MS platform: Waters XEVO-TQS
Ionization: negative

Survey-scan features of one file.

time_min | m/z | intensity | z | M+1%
13.04 | 297.626 | 1.7e6 | - | -
13.09 | 298.522 | 2.1e6 | - | -
13.09 | 156.847 | 2.0e6 | - | -
13.09 | 422.392 | 1.8e6 | - | -
13.13 | 398.963 | 1.8e6 | - | -
13.18 | 253.197 | 1.9e6 | - | -
13.22 | 297.690 | 2.0e6 | - | -
13.22 | 327.458 | 1.7e6 | - | -
13.31 | 280.853 | 2.1e6 | - | -
13.31 | 284.822 | 2.0e6 | - | -
13.31 | 266.961 | 2.0e6 | - | -
13.31 | 212.481 | 1.8e6 | - | -
13.31 | 285.079 | 1.7e6 | - | -
13.35 | 280.981 | 2.1e6 | - | -
13.40 | 284.758 | 2.1e6 | - | -
13.40 | 280.789 | 1.7e6 | - | -
13.40 | 421.240 | 1.6e6 | - | -
13.48 | 327.330 | 2.1e6 | - | -
13.48 | 281.237 | 1.9e6 | - | -
13.48 | 160.560 | 1.8e6 | - | -
13.57 | 156.911 | 2.0e6 | - | -
13.57 | 364.843 | 1.9e6 | - | -
13.57 | 337.124 | 1.8e6 | - | -
13.57 | 172.980 | 1.8e6 | - | -
13.61 | 365.163 | 1.7e6 | - | -
13.61 | 179.639 | 1.7e6 | - | -
13.66 | 175.221 | 2.1e6 | - | -
13.66 | 140.457 | 2.0e6 | - | -
13.66 | 200.958 | 2.0e6 | - | -
13.66 | 340.709 | 1.9e6 | - | -
13.70 | 341.157 | 1.9e6 | - | -
13.70 | 253.133 | 1.6e6 | - | -
13.79 | 422.136 | 2.0e6 | - | -
13.79 | 257.103 | 1.8e6 | - | -
13.79 | 336.676 | 1.6e6 | - | -
14.01 | 213.185 | 2.1e6 | - | -
14.01 | 327.330 | 2.0e6 | - | -
14.01 | 269.266 | 2.0e6 | - | -
14.05 | 326.561 | 1.9e6 | - | -
14.05 | 203.326 | 1.6e6 | - | -
